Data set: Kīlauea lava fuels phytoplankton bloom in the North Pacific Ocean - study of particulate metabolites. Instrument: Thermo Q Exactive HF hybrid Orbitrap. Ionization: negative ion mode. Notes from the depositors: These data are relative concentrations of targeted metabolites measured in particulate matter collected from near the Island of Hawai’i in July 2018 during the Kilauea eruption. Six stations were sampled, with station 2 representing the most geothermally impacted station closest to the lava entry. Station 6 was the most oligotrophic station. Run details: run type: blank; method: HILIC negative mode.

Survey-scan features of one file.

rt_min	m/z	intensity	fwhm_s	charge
1.57	60.8695	3.7e5	15	-
1.59	255.2333	1.8e6	130	-
1.59	236.0962	5.1e5	5	-
1.62	293.1763	1.2e6	6	1
1.64	199.1700	4.3e5	7	-
1.69	283.2647	1.8e6	129	1
1.72	171.1385	5.0e5	7	-
1.72	148.9518	4.6e5	5	-
1.75	165.0402	4.0e5	6	-
1.75	256.2365	3.5e5	130	-
1.78	157.1227	1.3e6	6	1
1.78	172.1386	3.8e5	5	-
1.80	61.9871	3.7e6	43	-
1.80	106.0400	1.2e6	5	-
1.80	61.1147	4.2e5	13	-
1.80	60.8694	4.0e5	5	-
1.80	107.0353	3.5e5	9	-
1.88	143.1069	6.9e5	6	-
1.90	60.9822	5.1e5	5	-
1.99	176.8428	3.6e5	5	-
2.01	61.0170	4.6e5	7	-
2.02	106.0400	9.6e5	4	-
2.04	242.1764	2.5e6	6	1
2.04	185.0274	4.0e5	6	-
2.05	207.0119	1.5e6	6	1
2.16	199.0068	1.8e6	5	1
2.19	228.1605	6.0e5	5	-
2.21	180.0331	2.7e6	5	-
2.22	91.0210	7.0e6	5	1
2.22	115.0754	1.9e6	5	-
2.22	74.9896	9.5e5	5	-
2.22	60.9830	6.2e5	10	-
2.22	92.0205	4.0e5	3	-
2.24	225.1608	9.9e5	5	-
2.26	237.1246	1.9e6	19	1
2.26	214.1447	7.7e5	4	-
2.26	131.0704	7.0e5	4	-
2.26	181.9913	5.5e5	4	-
2.26	173.1178	4.9e5	4	-
2.26	61.1146	4.2e5	6	-
2.26	60.8695	3.9e5	7	-
2.27	167.0868	4.9e5	4	-
2.27	101.0597	4.9e5	6	-
2.30	61.9871	3.7e6	12	-
2.32	166.0537	4.6e6	563	-
2.32	240.8709	3.3e5	16	-
2.33	106.0400	8.5e5	8	-
2.35	170.9963	5.2e5	252	-
2.35	210.0594	3.7e5	20	-
2.38	61.1146	3.6e5	9	-
2.40	83.0239	3.4e5	10	-
2.44	61.9871	3.4e6	9	-
2.47	61.1147	4.7e5	8	-
2.54	61.9871	3.7e6	5	-
2.54	60.0080	1.4e6	147	-
2.55	214.0803	3.6e5	84	-
2.57	61.0170	4.2e5	10	-
2.60	76.9689	1.2e6	120	-
2.66	61.1146	4.4e5	7	-
2.66	60.8695	4.2e5	20	-
2.69	61.9871	3.2e6	26	-
2.74	60.9829	5.8e5	9	-
2.79	106.0400	9.2e5	5	-
2.87	60.9830	5.6e5	5	-
2.90	61.1147	4.4e5	13	-
2.91	60.9828	6.0e5	11	-
2.98	106.0400	9.0e5	4	-
3.02	337.9067	3.0e6	262	-
3.02	339.9047	1.4e6	87	-
3.04	124.9905	4.0e6	9	1
3.07	96.9590	2.2e6	10	-
3.07	116.9335	6.1e5	28	-
3.07	61.1147	4.4e5	16	-
3.08	114.9353	1.4e6	37	-
3.08	106.0400	7.1e5	4	-
3.19	61.9871	3.1e6	18	-
3.19	106.0400	9.5e5	4	-
3.26	61.0007	6.3e5	69	-
3.32	83.0239	3.4e5	4	-
3.35	60.8695	4.4e5	13	-
3.35	61.1146	4.1e5	6	-
3.36	61.9871	3.0e6	10	-
3.49	106.0400	8.4e5	4	-
3.49	60.9833	5.9e5	6	-
3.52	61.9871	2.9e6	5	-
3.57	133.9908	3.9e5	13	-
3.60	210.0594	3.6e5	23	-
3.60	93.0335	3.5e5	201	-
3.61	249.9769	7.3e5	451	-
3.63	61.0007	6.7e5	29	-
3.63	214.0806	3.4e5	20	-
3.66	83.0239	6.6e5	4	-
3.69	61.9871	3.0e6	8	-
3.71	60.9832	6.1e5	12	-
3.71	169.0692	5.0e5	9	-
3.72	106.0400	3.1e6	6	-
3.72	83.0239	8.4e5	4	-
3.72	61.1147	4.1e5	30	-
3.72	60.8695	3.9e5	27	-
3.80	61.0170	4.6e5	12	-
3.80	214.0805	3.6e5	38	-
3.82	106.0400	1.6e6	3	-
3.82	137.0348	9.0e5	28	-
3.82	83.0239	3.5e5	10	-
3.83	61.9871	2.8e6	4	-
3.83	93.0447	5.9e5	28	-
3.83	117.9277	3.6e5	128	-
3.86	60.9830	6.0e5	10	-
4.00	61.1147	4.4e5	14	-
4.00	60.8694	3.9e5	5	-
4.13	61.9871	3.1e6	7	-
4.19	61.0006	6.3e5	19	-
4.20	61.9871	2.9e6	10	-
4.20	106.0400	5.1e5	5	-
4.24	110.9747	3.4e6	12	-
4.24	60.9830	5.6e5	7	-
4.28	186.0065	1.3e6	19	-
4.34	82.9530	6.3e5	10	-
4.36	261.0966	5.3e5	25	-
4.41	61.1147	4.4e5	27	-
4.41	60.8694	3.8e5	12	-
4.42	60.9831	6.5e5	15	-
4.45	61.9871	3.2e6	16	-
4.52	61.0011	4.9e5	8	-
4.52	60.8695	3.7e5	4	-
4.53	61.0170	4.5e5	7	-
4.56	60.9672	3.8e5	10	-
4.61	106.0400	5.9e5	8	-
4.61	60.9832	5.3e5	5	-
4.64	61.9871	3.2e6	9	-
4.78	60.8695	3.8e5	10	-
4.81	60.9831	6.3e5	16	-
4.83	61.9871	3.1e6	7	-
4.86	76.9689	1.4e6	129	-
4.86	61.1146	3.9e5	22	-
4.86	60.8695	3.4e5	10	-
4.91	106.0400	1.1e6	5	-
4.94	60.9829	6.4e5	7	-
4.94	61.0016	3.4e5	13	-
5.03	60.9814	4.5e5	8	-
5.06	172.9574	1.4e6	178	-
5.09	106.0400	1.4e6	5	-
5.09	60.8694	3.9e5	8	-
5.12	154.9466	9.3e5	62	-
5.17	60.9817	5.0e5	8	-
5.20	106.0400	1.4e6	5	-
5.20	107.0353	4.6e5	6	-
5.23	126.9041	3.4e5	8	-
5.31	60.9831	6.8e5	9	-
5.36	235.9538	3.4e5	21	-
5.37	209.9489	6.6e6	11	1
5.37	106.0400	1.0e6	4	-
5.37	248.8938	5.5e5	8	-
5.37	225.9266	4.3e5	11	-
5.39	61.9871	4.8e7	13	-
5.39	273.0767	8.4e5	14	-
5.39	63.9914	4.6e5	12	-
5.42	146.9651	1.4e6	16	-
5.45	61.1146	4.1e5	20	-
5.45	60.8694	3.7e5	11	-
5.47	106.0400	6.8e5	5	-
5.47	83.0239	3.8e5	4	-
5.56	60.9830	4.5e5	4	-
5.62	60.9831	6.2e5	8	-
5.62	106.0400	6.2e5	5	-
5.65	114.9352	7.9e5	173	-
5.72	61.9871	3.8e6	5	-
5.72	60.8695	3.6e5	7	-
5.73	61.0006	7.1e5	84	-
5.76	179.0869	3.3e6	21	1
5.76	116.9275	2.2e6	184	-
5.78	61.0170	4.9e5	9	-
5.78	135.0967	3.4e5	21	-
5.79	61.1147	4.0e5	22	-
5.79	60.8695	3.6e5	4	-
5.83	180.0938	4.4e5	21	-
5.84	60.9828	5.7e5	7	-
5.93	106.0400	2.0e6	3	-
5.93	83.0239	6.2e5	7	-
5.93	107.0353	6.0e5	7	-
5.95	61.9871	3.6e6	4	-
5.95	60.9830	6.4e5	8	-
5.97	60.8695	3.8e5	17	-
6.09	61.9871	3.6e6	8	-
6.12	106.0400	9.9e5	4	-
6.12	83.0239	3.8e5	7	-
6.14	61.9871	3.3e6	7	-
6.17	60.9830	6.7e5	16	-
6.18	60.8694	3.3e5	6	-
6.28	61.0172	3.5e5	7	-
6.31	61.0170	3.8e5	17	-
6.32	61.9871	3.5e6	10	-
6.32	60.9831	7.1e5	11	-
6.32	60.8694	3.3e5	8	-
6.36	106.0400	8.7e5	4	-
6.45	61.9871	3.5e6	5	-
6.48	60.9829	6.1e5	11	-
6.48	60.8694	3.7e5	6	-
6.48	61.0170	3.4e5	6	-
6.51	61.1146	4.4e5	7	-
6.54	61.9871	3.3e6	6	-
6.68	89.0233	2.1e6	27	1
6.68	61.0170	3.3e5	10	-
6.70	61.9871	3.8e6	13	-
6.71	61.1147	4.0e5	10	-
6.73	60.8695	4.1e5	7	-
6.76	106.0400	1.5e6	6	-
6.76	194.9055	1.2e6	183	-
6.76	107.0353	5.4e5	6	-
6.82	60.9831	6.9e5	12	-
6.85	61.1146	3.3e5	10	-
6.89	61.9871	3.7e6	10	-
6.89	140.9855	8.9e5	15	-
6.89	60.9829	6.2e5	14	-
6.90	106.0400	1.1e6	5	-
7.01	61.9871	3.7e6	6	-
7.09	107.0352	3.8e5	12	-
7.15	60.8695	3.9e5	27	-
7.16	106.0400	1.0e6	7	-
7.20	61.0170	3.7e5	16	-
7.21	560.8768	4.8e5	6	-
7.23	61.9871	4.3e6	13	-
7.23	61.1146	4.2e5	19	-
7.27	60.9829	5.4e5	7	-
7.40	60.9830	5.6e5	7	-
7.46	61.9871	3.3e6	9	-
7.49	60.9830	5.9e5	7	-
7.49	106.0399	4.9e5	6	-
7.51	61.0011	3.9e5	4	-
7.55	61.9871	3.3e6	11	-
7.55	123.9011	3.8e5	53	-
7.58	60.9919	4.2e8	582	1
7.58	94.9795	8.8e6	558	-
7.58	61.9952	6.3e6	582	-
7.58	60.0080	1.7e6	120	1
7.60	123.9011	3.7e5	23	-
7.61	61.9960	5.8e5	581	-
7.64	60.8695	4.9e5	13	-
7.64	95.9831	4.2e5	18	-
7.66	61.0006	6.9e5	76	-
7.66	124.9904	4.9e5	18	-
7.67	126.9972	5.9e6	19	-
7.67	302.0010	3.9e5	30	-
7.67	96.9764	3.6e5	189	-
7.69	128.0344	4.7e6	30	-
7.69	95.9791	5.0e5	205	-
7.72	76.9689	1.7e6	199	-
7.80	170.9963	7.7e5	175	-
7.81	61.9871	3.4e6	9	-
7.81	151.0618	4.6e5	13	-
7.86	61.1146	4.2e5	14	-
7.86	60.8694	3.9e5	6	-
7.88	61.9871	4.4e6	8	-
7.92	60.9824	4.5e5	5	-
7.92	61.1146	3.4e5	10	-
7.94	60.9829	5.3e5	6	-
8.09	61.9871	3.4e6	11	-
8.20	61.9871	3.5e6	7	-
8.20	123.9011	4.0e5	36	-
8.23	106.0400	1.2e6	6	-
8.23	90.9702	7.6e5	66	-
8.23	107.0352	4.3e5	7	-
8.32	172.9573	3.3e6	152	-
8.42	61.0016	5.2e5	6	-
8.45	61.9871	3.5e6	12	-
8.45	60.9829	5.4e5	7	-
8.46	154.9466	2.1e6	127	-
8.48	232.9248	4.1e5	44	-
8.51	173.9569	3.9e5	47	-
8.51	61.1147	3.7e5	19	-
8.56	137.0348	4.3e5	7	-
8.60	60.9829	5.1e5	21	-
8.63	332.8598	3.7e5	31	-
8.66	106.0400	4.1e5	5	-
8.70	303.6816	1.5e6	24	-
8.71	182.8245	2.5e6	23	-
8.71	169.8490	9.7e5	27	-
8.74	254.8823	1.6e6	27	-
8.74	221.8957	3.3e5	14	-
8.76	142.9164	2.2e6	19	-
8.76	158.8444	4.7e5	14	-
8.76	299.6856	3.9e5	24	-
8.78	180.8416	2.0e6	17	-
8.78	178.8436	2.0e6	17	-
8.78	222.7648	5.3e5	23	-
8.78	224.7628	3.8e5	23	-
8.79	80.9157	3.8e7	19	-
8.79	264.7369	2.9e6	11	1
8.79	262.7389	2.6e6	11	1
8.79	140.9184	2.1e6	19	-
8.79	61.0006	6.9e5	21	-
8.79	290.0072	3.8e5	23	-
8.81	78.9177	3.2e7	19	-
8.81	252.8844	1.7e6	27	-
8.81	184.8225	1.2e6	23	-
8.81	260.7410	9.9e5	10	1
8.81	160.8423	8.9e5	16	-
8.81	167.8509	7.0e5	28	-
8.81	390.8220	6.6e5	21	-
8.81	162.8403	4.9e5	15	-
8.81	278.7166	4.0e5	13	-
8.81	60.8694	3.4e5	9	-
8.82	60.0080	1.1e6	32	-
8.82	298.6867	5.9e5	15	-
8.82	296.6891	5.5e5	16	-
8.85	292.0051	3.9e5	24	-
8.87	392.8200	1.0e6	20	-
8.87	61.0169	3.3e5	9	-
8.90	180.8265	1.2e6	23	-
8.90	106.0400	7.6e5	5	-
8.90	60.9830	6.3e5	18	-
8.91	305.6797	7.9e5	24	-
8.96	330.8620	3.4e5	29	-
8.98	114.9352	4.6e5	20	-
9.02	61.1146	4.2e5	22	-
9.02	60.8694	4.1e5	6	-
9.04	114.9353	5.0e5	33	-
9.06	74.9926	4.0e5	76	-
9.12	170.9963	9.0e5	25	-
9.12	179.0557	3.4e5	15	-
9.16	173.9570	3.5e5	23	-
9.18	165.0187	4.5e5	31	-
9.19	154.9466	2.2e6	23	-
9.21	80.9157	5.6e6	4	-
9.21	78.9177	5.5e6	4	-
9.21	61.9871	4.4e6	8	-
9.21	106.0400	9.6e5	4	-
9.21	142.9164	4.7e5	6	-
9.21	140.9184	3.7e5	6	-
9.24	172.9574	3.1e6	23	-
9.24	194.9055	8.2e5	27	-
9.26	116.9275	1.3e6	29	-
9.29	60.0080	9.7e5	43	-
9.29	74.9926	5.1e5	35	-
9.32	61.1146	4.1e5	20	-
9.41	90.9702	1.1e6	84	-
9.43	123.9011	9.1e5	13	-
9.43	125.8991	3.5e5	12	-
9.46	134.8937	5.9e5	4	-
9.47	348.8700	5.8e5	10	-
9.49	167.8361	7.9e5	13	-
9.49	346.8723	7.2e5	10	-
9.49	171.8309	4.7e5	12	-
9.50	169.8334	8.3e5	14	-
9.52	217.0297	5.3e5	12	-
9.54	60.9830	5.9e5	17	-
9.55	197.8077	3.4e6	4	-
9.55	195.8106	2.6e6	4	-
9.55	199.8047	1.4e6	5	-
9.55	162.8418	7.7e5	20	-
9.55	166.8348	3.3e5	22	-
9.57	132.8670	2.0e6	8	-
9.57	215.0327	1.7e6	13	-
9.57	164.8390	6.1e5	21	-
9.61	96.9687	7.0e5	6	-
9.63	132.8670	2.6e6	7	-
9.63	134.8937	2.5e6	44	-
9.63	155.9104	2.4e6	17	1
9.63	134.8642	2.0e6	42	-
9.63	136.8623	9.0e5	42	-
9.63	230.9040	4.9e5	9	1
9.64	208.9344	2.9e6	36	-
9.64	210.9315	1.3e6	35	-
9.64	159.9047	3.8e5	19	-
9.64	209.9340	3.7e5	22	-
9.67	129.8920	2.2e6	7	-
9.69	229.0485	1.8e6	11	1
9.69	136.8908	7.8e5	44	-
9.69	60.9831	4.0e5	18	-
9.72	187.0971	5.3e5	13	-
9.75	132.8670	2.4e6	12	-
9.75	330.9195	5.3e5	24	-
9.75	258.9214	4.5e5	24	-
9.80	312.9090	3.7e5	26	-
9.81	98.9658	6.4e5	11	-
9.85	130.8883	2.5e7	35	1
9.85	128.8912	2.1e7	35	1
9.85	133.8861	1.0e6	34	-
9.85	288.9094	6.1e5	30	-
9.88	61.9871	1.4e6	5	-
9.88	256.7675	3.9e5	29	-
9.91	286.9124	1.3e6	30	-
9.91	364.8898	4.1e5	26	-
9.91	135.0290	3.4e5	8	-
9.94	132.8670	2.1e6	8	-
9.94	232.9248	1.7e6	28	-
9.94	92.9269	1.6e6	31	-
9.94	94.9240	1.1e6	21	-
9.94	310.9026	3.3e5	24	-
9.97	144.8689	3.9e6	17	-
9.99	292.8920	3.3e5	21	-
10.00	246.0575	1.2e6	36	1
10.02	197.8076	1.3e6	4	-
10.02	195.8105	9.9e5	4	-
10.02	199.8047	6.2e5	8	-
10.02	162.8384	5.6e5	4	-
10.02	160.8413	5.5e5	4	-
10.07	94.9240	1.1e6	11	-
10.08	217.0483	5.8e6	11	1
10.08	181.0713	1.2e6	12	1
